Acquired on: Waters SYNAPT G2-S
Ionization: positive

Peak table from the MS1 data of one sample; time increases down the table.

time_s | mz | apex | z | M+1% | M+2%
499 | 359.2369 | 8.1e2 | - | - | -
499 | 673.2972 | 5.2e2 | - | - | -
499 | 103.0749 | 3.7e2 | - | - | -
499 | 283.1860 | 3.0e2 | - | - | -
499 | 267.1552 | 2.7e2 | - | - | -
499 | 208.9419 | 2.4e2 | - | - | -
499 | 407.2521 | 1.9e2 | - | - | -
499 | 133.1008 | 1.1e2 | - | - | -
501 | 233.1883 | 5.2e2 | - | - | -
501 | 581.2521 | 4.2e2 | - | - | -
501 | 331.2065 | 2.3e2 | - | - | -
501 | 228.2680 | 2.3e2 | - | - | -
501 | 927.8099 | 2.2e2 | - | - | -
501 | 141.9582 | 2.0e2 | - | - | -
501 | 174.1268 | 1.8e2 | - | - | -
501 | 211.1444 | 1.0e2 | - | - | -
501 | 187.0012 | 9.9e1 | - | - | -
502 | 575.4930 | 4.3e2 | - | - | -
502 | 209.1491 | 1.5e2 | - | - | -
502 | 447.2438 | 1.4e2 | - | - | -
502 | 407.2490 | 1.3e2 | - | - | -
502 | 219.0553 | 1.3e2 | - | - | -
502 | 285.1299 | 1.3e2 | - | - | -
502 | 239.0870 | 8.7e1 | - | - | -
503 | 597.4006 | 2.1e2 | - | - | -
503 | 158.0945 | 1.4e2 | - | - | -
503 | 136.9211 | 1.3e2 | - | - | -
504 | 523.1919 | 2.9e2 | - | - | -
506 | 283.2623 | 7.1e2 | - | - | -
506 | 600.4103 | 4.1e2 | - | - | -
506 | 233.0770 | 1.9e2 | - | - | -
507 | 337.2326 | 2.9e2 | - | - | -
507 | 227.1996 | 2.0e2 | - | - | -
507 | 257.1359 | 1.5e2 | - | - | -
509 | 251.1610 | 5.5e2 | - | - | -
509 | 301.0736 | 3.3e2 | - | - | -
509 | 249.1814 | 3.1e2 | - | - | -
510 | 322.1770 | 9.0e2 | - | - | -
510 | 161.1311 | 2.1e2 | - | - | -
510 | 74.9374 | 2.0e2 | - | - | -
510 | 325.1984 | 1.5e2 | - | - | -
512 | 149.0226 | 1.1e3 | - | - | -
512 | 125.9854 | 2.1e2 | - | - | -
512 | 170.0957 | 1.3e2 | - | - | -
512 | 396.3671 | 1.3e2 | - | - | -
513 | 857.7447 | 4.4e2 | - | - | -
513 | 597.4083 | 3.1e2 | - | - | -
513 | 271.1130 | 2.2e2 | - | - | -
513 | 71.9399 | 1.7e2 | - | - | -
513 | 295.2242 | 1.6e2 | - | - | -
513 | 901.8070 | 1.5e2 | - | - | -
515 | 922.7089 | 4.2e2 | 1 | 51 | -
515 | 143.9582 | 2.2e2 | - | - | -
515 | 95.0851 | 2.1e2 | - | - | -
515 | 926.8170 | 1.9e2 | - | - | -
515 | 82.0133 | 1.5e2 | - | - | -
516 | 395.3640 | 5.0e2 | - | - | -
516 | 211.1673 | 2.6e2 | - | - | -
516 | 929.7469 | 1.8e2 | - | - | -
516 | 868.6836 | 1.5e2 | - | - | -
516 | 232.8876 | 1.5e2 | - | - | -
516 | 261.1291 | 1.4e2 | - | - | -
516 | 235.1662 | 1.3e2 | - | - | -
519 | 1071.8361 | 6.4e2 | 2 | 164 | -
519 | 783.3144 | 3.0e2 | - | - | -
519 | 428.3701 | 2.1e2 | - | - | -
519 | 263.1970 | 1.1e2 | - | - | -
520 | 856.7394 | 7.6e2 | - | - | -
520 | 113.9629 | 5.6e2 | - | - | -
520 | 307.2241 | 3.8e2 | - | - | -
520 | 169.0255 | 3.0e2 | - | - | -
520 | 597.4748 | 2.1e2 | - | - | -
520 | 271.0806 | 1.5e2 | - | - | -
520 | 627.2199 | 1.1e2 | - | - | -
522 | 323.1791 | 1.9e2 | - | - | -
522 | 250.1771 | 1.6e2 | - | - | -
522 | 223.1676 | 1.2e2 | - | - | -
524 | 416.3707 | 9.3e2 | - | - | -
524 | 417.3340 | 4.4e2 | - | - | -
524 | 194.1159 | 2.7e2 | - | - | -
524 | 113.0592 | 2.4e2 | - | - | -
524 | 315.1938 | 2.2e2 | - | - | -
526 | 335.2558 | 1.0e3 | - | - | -
526 | 841.2893 | 5.5e2 | - | - | -
526 | 171.1487 | 4.2e2 | - | - | -
526 | 479.2700 | 3.2e2 | - | - | -
526 | 947.7278 | 1.7e2 | - | - | -
528 | 328.0781 | 1.0e3 | - | - | -
528 | 460.8555 | 4.6e2 | - | - | -
528 | 261.1092 | 3.0e2 | - | - | -
528 | 181.1207 | 2.2e2 | - | - | -
528 | 121.1011 | 2.1e2 | - | - | -
528 | 365.2042 | 2.0e2 | - | - | -
528 | 924.7907 | 1.7e2 | - | - | -
528 | 107.0853 | 1.7e2 | - | - | -
528 | 158.0948 | 1.4e2 | - | - | -
530 | 140.9609 | 2.1e2 | - | - | -
530 | 528.7687 | 1.7e2 | - | - | -
530 | 321.1807 | 1.6e2 | - | - | -
530 | 213.1841 | 1.2e2 | - | - | -
531 | 109.1001 | 2.4e2 | - | - | -
531 | 429.2374 | 1.9e2 | - | - | -
531 | 140.9953 | 1.8e2 | - | - | -
531 | 105.9537 | 9.7e1 | - | - | -
533 | 285.0925 | 5.4e2 | - | - | -
533 | 461.3577 | 2.2e2 | - | - | -
533 | 476.1634 | 2.0e2 | - | - | -
533 | 293.2062 | 2.0e2 | - | - | -
533 | 906.7392 | 1.9e2 | - | - | -
535 | 209.1519 | 5.3e2 | - | - | -
535 | 851.6970 | 1.4e2 | - | - | -
535 | 205.1945 | 1.1e2 | - | - | -
537 | 133.0637 | 9.3e2 | - | - | -
537 | 261.2197 | 9.2e2 | - | - | -
537 | 177.1249 | 6.0e2 | - | - | -
537 | 880.7321 | 2.2e2 | - | - | -
537 | 159.1155 | 1.7e2 | - | - | -
537 | 921.7598 | 1.5e2 | - | - | -
538 | 283.0771 | 9.4e2 | - | - | -
538 | 279.2293 | 5.4e2 | - | - | -
538 | 449.2604 | 2.2e2 | - | - | -
538 | 207.1737 | 1.8e2 | - | - | -
540 | 275.1081 | 8.6e2 | - | - | -
540 | 118.0768 | 6.7e2 | - | - | -
540 | 922.7109 | 5.3e2 | 1 | 37 | -
540 | 241.2130 | 4.5e2 | - | - | -
540 | 229.1381 | 2.0e2 | - | - | -
540 | 447.2452 | 1.5e2 | - | - | -
540 | 263.1967 | 1.3e2 | - | - | -
540 | 416.3734 | 1.1e2 | - | - | -
540 | 237.2208 | 1.1e2 | - | - | -
543 | 243.8812 | 2.5e2 | - | - | -
543 | 379.2222 | 1.0e2 | - | - | -
545 | 257.1887 | 9.9e2 | - | - | -
545 | 823.3132 | 5.1e2 | - | - | -
545 | 662.2668 | 4.8e2 | - | - | -
545 | 243.8833 | 2.9e2 | - | - | -
545 | 451.2761 | 2.8e2 | - | - | -
545 | 182.9609 | 2.7e2 | - | - | -
545 | 839.4919 | 2.4e2 | - | - | -
545 | 285.1298 | 2.3e2 | - | - | -
545 | 383.3047 | 2.3e2 | - | - | -
545 | 523.1902 | 2.0e2 | - | - | -
547 | 479.2602 | 2.4e2 | - | - | -
547 | 195.1720 | 1.1e2 | - | - | -
549 | 495.2459 | 4.0e2 | - | - | -
549 | 140.0683 | 2.8e2 | - | - | -
549 | 818.3592 | 1.9e2 | - | - | -
549 | 145.9291 | 1.1e2 | - | - | -
551 | 479.2706 | 6.6e2 | - | - | -
551 | 219.1718 | 4.3e2 | - | - | -
551 | 118.0646 | 3.8e2 | - | - | -
551 | 326.3791 | 2.6e2 | - | - | -
551 | 163.1488 | 2.5e2 | - | - | -
551 | 199.1791 | 2.0e2 | - | - | -
551 | 923.7236 | 2.0e2 | - | - | -
551 | 156.8885 | 1.8e2 | - | - | -
553 | 388.2088 | 9.7e2 | - | - | -
553 | 732.4607 | 1.1e2 | - | - | -
555 | 329.2069 | 4.5e2 | - | - | -
555 | 880.7403 | 3.1e2 | - | - | -
555 | 133.0850 | 2.2e2 | - | - | -
555 | 195.1196 | 1.8e2 | - | - | -
555 | 931.7656 | 1.0e2 | - | - | -
557 | 313.2687 | 6.5e2 | - | - | -
557 | 327.0766 | 5.1e2 | - | - | -
557 | 556.2724 | 3.4e2 | - | - | -
557 | 460.8533 | 3.3e2 | - | - | -
557 | 143.9585 | 3.0e2 | - | - | -
557 | 397.3218 | 2.9e2 | - | - | -
557 | 236.1680 | 2.6e2 | - | - | -
557 | 282.2789 | 1.7e2 | - | - | -
557 | 338.3393 | 1.5e2 | - | - | -
559 | 313.2721 | 6.5e2 | - | - | -
559 | 105.0694 | 3.2e2 | - | - | -
559 | 972.7399 | 1.3e2 | - | - | -
561 | 945.7309 | 6.8e2 | 1 | 52 | -
561 | 936.5608 | 4.9e2 | - | - | -
561 | 277.2137 | 3.2e2 | - | - | -
561 | 832.5071 | 2.9e2 | - | - | -
561 | 194.1175 | 2.3e2 | - | - | -
561 | 561.2350 | 2.3e2 | - | - | -
561 | 96.9714 | 1.7e2 | - | - | -
561 | 756.5415 | 1.4e2 | - | - | -
561 | 788.4690 | 1.2e2 | - | - | -
563 | 522.3527 | 1.1e3 | 1 | 25 | -
563 | 467.2259 | 6.7e2 | - | - | -
563 | 245.2250 | 4.4e2 | - | - | -
563 | 219.1751 | 4.1e2 | - | - | -
563 | 81.0698 | 3.1e2 | - | - | -
563 | 873.8099 | 2.7e2 | - | - | -
563 | 227.1995 | 1.7e2 | - | - | -
563 | 823.3220 | 1.6e2 | - | - | -
563 | 834.5340 | 1.3e2 | - | - | -
563 | 140.9601 | 1.0e2 | - | - | -
565 | 205.0837 | 5.4e2 | - | - | -
565 | 165.9925 | 1.7e2 | - | - | -
568 | 927.8065 | 5.3e2 | - | - | -
568 | 523.4688 | 2.6e2 | - | - | -
568 | 549.4853 | 1.7e2 | - | - | -
